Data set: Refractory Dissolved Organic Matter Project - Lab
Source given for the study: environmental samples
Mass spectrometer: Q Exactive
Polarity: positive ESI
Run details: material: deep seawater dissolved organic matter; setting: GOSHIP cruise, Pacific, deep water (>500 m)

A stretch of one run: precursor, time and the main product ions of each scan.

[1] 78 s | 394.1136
317.1101 (19), 321.1060 (16), 331.1271 (29), 349.1017 (46), 349.1367 (41), 359.0843 (16), 359.1233 (18), 377.0966 (46), 377.1343 (100), 377.1724 (18)

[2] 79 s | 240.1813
89.0588 (39), 133.0841 (37), 180.1008 (31), 194.0789 (34), 194.1159 (61), 195.1220 (74), 208.0596 (33), 222.0753 (76), 222.1106 (100), 222.1481 (31)

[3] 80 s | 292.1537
220.0972 (1), 232.0964 (1), 246.0755 (1), 246.1098 (3), 264.0852 (1), 264.1246 (1), 274.0716 (1), 274.1086 (3), 274.1449 (2), 292.1552 (100)

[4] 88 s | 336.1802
180.1006 (6), 246.1133 (2), 248.0919 (1), 272.0904 (2), 290.1038 (4), 291.1346 (1), 318.0958 (6), 318.1319 (5), 318.1705 (2), 336.1814 (100)

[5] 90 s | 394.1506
331.0873 (19), 331.1257 (28), 333.1423 (17), 335.1238 (25), 349.1058 (43), 349.1328 (39), 359.0856 (18), 363.1166 (18), 377.0945 (50), 377.1338 (100)

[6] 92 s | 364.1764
301.1137 (14), 305.1098 (19), 319.0900 (29), 319.1273 (51), 321.1421 (15), 329.1115 (20), 347.0839 (26), 347.1228 (100), 347.1592 (29), 348.1086 (15)

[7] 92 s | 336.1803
263.1029 (18), 275.1382 (11), 277.1207 (22), 291.0990 (52), 291.1327 (48), 293.1503 (17), 301.0835 (14), 319.0926 (35), 319.1293 (100), 320.1138 (20)

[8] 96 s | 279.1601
220.0966 (24), 234.0757 (32), 234.1111 (46), 244.0963 (17), 248.0936 (22), 248.1271 (21), 252.1234 (18), 262.0710 (23), 262.1055 (100), 262.1427 (58)

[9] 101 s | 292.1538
228.1016 (1), 232.0986 (1), 246.0774 (2), 246.1107 (2), 264.1240 (1), 274.0717 (2), 274.1042 (4), 274.1448 (2), 275.1049 (1), 292.1556 (100)

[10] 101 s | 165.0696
109.0644 (1), 119.0850 (1), 123.0800 (1), 132.8809 (1), 137.0591 (2), 137.0792 (1), 137.0959 (1), 141.0650 (1), 147.0801 (1), 165.0690 (100)

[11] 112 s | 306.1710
232.0946 (1), 242.0822 (1), 246.0753 (1), 246.1111 (1), 260.0895 (3), 260.1273 (2), 278.1017 (2), 288.0854 (3), 288.1194 (4), 306.1689 (100)

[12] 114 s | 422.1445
331.1263 (20), 343.1280 (18), 345.1029 (27), 359.1230 (39), 363.1153 (30), 377.1329 (61), 387.1177 (37), 391.1165 (18), 405.1272 (100), 405.1747 (33)

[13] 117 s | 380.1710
317.1102 (24), 319.1290 (17), 321.1060 (22), 335.1223 (58), 345.1059 (25), 349.1019 (20), 349.1382 (12), 363.1172 (100), 363.1555 (36), 364.1006 (11)

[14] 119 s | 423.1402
331.1283 (24), 345.1061 (24), 359.1213 (44), 363.1199 (25), 377.0945 (29), 377.1346 (73), 387.1166 (30), 391.1151 (25), 405.1248 (100), 405.1764 (45)

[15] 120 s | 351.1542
289.1200 (2), 291.1012 (3), 291.1360 (2), 305.1141 (9), 305.1497 (3), 319.1317 (2), 323.1274 (2), 333.1098 (14), 333.1470 (12), 351.1581 (100)

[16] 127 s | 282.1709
222.1112 (1), 236.0903 (2), 236.1265 (1), 246.1127 (1), 250.0708 (1), 250.1050 (1), 264.0854 (3), 264.1217 (6), 264.1599 (2), 282.1695 (100)

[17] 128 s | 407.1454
343.1259 (8), 347.1206 (10), 361.1024 (9), 361.1413 (15), 371.1217 (9), 375.1159 (8), 389.0904 (9), 389.1360 (32), 389.1739 (9), 407.1456 (100)

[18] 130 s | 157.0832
125.0226 (1), 126.9551 (1), 129.0691 (2), 139.0745 (1), 139.0943 (1), 142.0771 (2), 151.9600 (1), 157.0829 (100)

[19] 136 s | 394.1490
321.1061 (18), 331.1283 (33), 335.1225 (24), 349.1013 (26), 349.1399 (55), 359.1242 (27), 363.1195 (35), 377.0967 (25), 377.1353 (100), 377.1729 (32)

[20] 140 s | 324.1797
265.1180 (28), 279.0997 (18), 279.1335 (44), 280.1180 (16), 289.1177 (15), 293.1126 (22), 307.0938 (18), 307.1286 (100), 307.1659 (16), 308.1115 (18)

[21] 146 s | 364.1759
301.1170 (17), 305.1137 (25), 319.1296 (45), 329.1128 (17), 333.1098 (25), 333.1468 (13), 347.0854 (13), 347.1251 (100), 347.1631 (48), 364.1774 (63)

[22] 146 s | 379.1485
305.1118 (4), 315.1301 (4), 319.1282 (5), 333.1068 (9), 333.1443 (10), 343.1284 (5), 347.1241 (7), 361.1012 (11), 361.1400 (28), 379.1503 (100)

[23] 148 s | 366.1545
303.1327 (16), 307.0922 (15), 307.1289 (21), 321.1077 (34), 321.1400 (34), 331.1277 (17), 335.1245 (34), 349.1022 (42), 349.1401 (100), 350.1244 (15)

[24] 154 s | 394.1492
317.1116 (18), 321.1088 (17), 331.1272 (26), 335.1252 (30), 349.1013 (17), 349.1405 (49), 359.1238 (24), 363.1204 (38), 377.1356 (100), 377.1735 (29)

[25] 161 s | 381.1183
317.1098 (27), 321.1060 (40), 335.1219 (72), 335.1593 (26), 345.1046 (24), 345.1441 (28), 349.1014 (31), 349.1389 (38), 363.1205 (100), 363.1540 (90)

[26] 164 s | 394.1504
317.1125 (24), 331.1252 (26), 335.1219 (40), 345.1068 (21), 349.1369 (54), 359.1205 (26), 363.1175 (55), 363.1553 (17), 377.1330 (100), 377.1712 (38)

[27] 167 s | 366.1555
293.1147 (19), 307.1299 (31), 321.1078 (18), 321.1457 (40), 331.1292 (23), 335.1263 (46), 349.1047 (31), 349.1417 (100), 349.1798 (24), 366.1568 (20)

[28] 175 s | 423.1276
345.1075 (17), 359.1208 (17), 363.1189 (26), 377.1298 (24), 377.1764 (16), 391.1083 (21), 391.1526 (24), 405.1220 (42), 405.1716 (37), 423.1292 (100)

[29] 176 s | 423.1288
345.1066 (13), 359.1189 (19), 363.1178 (19), 373.0997 (13), 377.1323 (31), 391.1090 (27), 391.1522 (20), 405.1221 (38), 405.1694 (38), 423.1275 (100)

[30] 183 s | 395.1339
317.1112 (25), 331.1245 (26), 335.1214 (42), 345.1073 (23), 349.1373 (50), 359.1199 (26), 363.1178 (62), 363.1554 (33), 377.1328 (100), 377.1719 (53)

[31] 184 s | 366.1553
289.1174 (16), 303.1275 (12), 307.1280 (25), 317.1129 (14), 321.1434 (27), 331.1255 (13), 335.1238 (42), 349.1012 (14), 349.1397 (100), 349.1777 (18)

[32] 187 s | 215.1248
143.0852 (1), 155.0700 (1), 159.0797 (1), 169.1003 (1), 173.0945 (1), 187.0745 (2), 187.1106 (1), 197.0947 (1), 215.1244 (100)

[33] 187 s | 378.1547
301.1165 (13), 319.1277 (30), 333.1428 (35), 343.1282 (13), 347.1234 (50), 347.1613 (15), 361.0989 (13), 361.1390 (73), 361.1764 (24), 378.1535 (100)

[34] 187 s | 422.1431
345.1068 (34), 359.1199 (36), 363.1184 (51), 363.1528 (39), 377.1317 (56), 377.1753 (46), 391.1092 (60), 391.1524 (75), 405.1212 (78), 405.1697 (100)

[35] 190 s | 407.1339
329.1114 (10), 333.1058 (8), 343.1246 (9), 347.1227 (20), 361.1374 (23), 375.1159 (19), 375.1552 (13), 389.1306 (33), 389.1732 (31), 407.1376 (100)

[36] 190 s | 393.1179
319.1284 (9), 333.1103 (14), 333.1404 (12), 347.1239 (19), 347.1574 (16), 361.1038 (13), 361.1416 (27), 375.1185 (22), 375.1575 (43), 393.1235 (100)

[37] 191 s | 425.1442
348.1097 (73), 362.1216 (69), 366.1145 (55), 376.0985 (62), 380.1306 (73), 390.1143 (45), 394.1059 (71), 394.1545 (55), 408.1186 (72), 408.1671 (100)

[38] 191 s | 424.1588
347.1235 (56), 351.1174 (34), 361.1382 (43), 365.1354 (50), 375.1158 (46), 379.1522 (60), 389.1322 (34), 393.1288 (100), 407.1437 (98), 407.1911 (40)

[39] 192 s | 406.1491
329.1114 (26), 343.1269 (26), 347.1231 (50), 347.1618 (23), 361.1397 (61), 371.1221 (21), 375.1201 (57), 375.1574 (35), 389.1310 (100), 389.1744 (58)

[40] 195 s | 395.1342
331.1221 (11), 335.1244 (23), 345.1076 (11), 349.1400 (30), 359.1196 (11), 363.1203 (35), 363.1564 (18), 377.1348 (42), 377.1736 (22), 395.1396 (100)

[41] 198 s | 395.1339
317.1104 (14), 331.1236 (11), 335.1223 (19), 345.1062 (12), 349.1372 (26), 363.1188 (34), 363.1551 (15), 377.1334 (40), 377.1708 (21), 395.1392 (100)

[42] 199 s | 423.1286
345.1440 (10), 349.1400 (11), 363.1179 (12), 363.1559 (13), 377.1332 (16), 391.1117 (15), 391.1508 (26), 405.1200 (20), 405.1685 (30), 423.1285 (100)

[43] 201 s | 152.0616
110.0598 (1), 124.0751 (13), 152.0619 (100)

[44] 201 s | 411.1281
320.1139 (42), 334.1281 (56), 348.1090 (44), 352.1393 (56), 362.1236 (66), 366.1535 (58), 380.1349 (90), 394.1021 (46), 394.1489 (100), 394.1909 (48)

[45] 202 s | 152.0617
110.0596 (1), 124.0752 (15), 152.0612 (100)

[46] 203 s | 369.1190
278.1013 (35), 292.1193 (51), 310.1299 (50), 320.1151 (49), 324.1456 (57), 334.1313 (36), 338.1255 (73), 352.1037 (32), 352.1409 (100), 352.1776 (43)

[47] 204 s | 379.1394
305.1133 (20), 315.1305 (17), 319.1297 (48), 333.1451 (50), 343.1271 (18), 347.1251 (71), 347.1623 (28), 360.1460 (17), 361.1407 (100), 361.1790 (45)

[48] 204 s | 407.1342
329.1122 (8), 333.1418 (8), 347.1241 (16), 361.1390 (19), 361.1775 (8), 375.1199 (21), 375.1577 (14), 389.1342 (27), 389.1736 (22), 407.1359 (100)

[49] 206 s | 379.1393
301.1164 (22), 305.1125 (17), 318.1330 (19), 319.1287 (51), 333.1451 (44), 347.1244 (80), 347.1602 (31), 360.1415 (22), 361.1399 (100), 361.1782 (50)

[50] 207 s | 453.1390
375.1137 (20), 375.1593 (15), 393.1244 (21), 403.1551 (16), 407.1400 (19), 421.1126 (21), 421.1669 (23), 435.1295 (35), 435.1869 (19), 453.1333 (100)

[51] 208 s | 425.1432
347.1208 (29), 351.1532 (20), 365.1357 (24), 375.1208 (26), 379.1518 (27), 393.1261 (40), 393.1749 (25), 407.1426 (46), 407.1936 (21), 425.1455 (100)

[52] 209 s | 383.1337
305.1119 (44), 309.1116 (32), 323.1268 (66), 333.1107 (41), 337.1430 (58), 347.1215 (30), 351.1218 (100), 351.1574 (54), 365.1380 (87), 365.1774 (63)

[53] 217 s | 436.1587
359.1213 (58), 363.1172 (33), 373.1343 (43), 377.1319 (65), 387.1153 (32), 391.1490 (70), 405.1246 (100), 405.1732 (50), 419.1437 (80), 419.1909 (63)

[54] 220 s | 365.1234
291.1337 (25), 301.1105 (21), 305.1141 (36), 305.1506 (32), 319.1273 (42), 319.1620 (36), 333.1101 (57), 333.1471 (74), 347.1238 (59), 347.1621 (100)

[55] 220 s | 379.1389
301.1158 (26), 318.1359 (25), 319.1285 (61), 333.1467 (53), 347.1254 (79), 347.1622 (56), 360.1463 (39), 360.1780 (29), 361.1406 (100), 361.1790 (64)

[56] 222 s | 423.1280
345.1461 (9), 349.1373 (7), 363.1565 (11), 373.1392 (8), 377.1306 (7), 377.1761 (8), 391.1519 (18), 405.1184 (8), 405.1669 (19), 423.1225 (100)

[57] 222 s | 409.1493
331.1255 (14), 335.1223 (16), 345.1389 (11), 349.1373 (23), 359.1210 (15), 363.1569 (19), 377.1337 (42), 391.1481 (35), 391.1945 (13), 409.1535 (100)

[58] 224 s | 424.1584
347.1217 (48), 351.1565 (45), 365.1357 (58), 375.1184 (40), 379.1546 (53), 393.1272 (100), 393.1740 (57), 407.1401 (91), 407.1925 (50), 424.1528 (43)

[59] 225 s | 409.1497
331.1274 (13), 335.1227 (11), 345.1412 (11), 349.1387 (16), 359.1228 (11), 363.1548 (15), 377.1347 (33), 377.1721 (11), 391.1498 (33), 409.1534 (100)

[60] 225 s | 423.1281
345.1415 (33), 349.1360 (40), 359.1574 (33), 363.1152 (49), 363.1578 (53), 377.1774 (45), 391.1490 (100), 404.1718 (34), 405.1204 (76), 405.1653 (100)
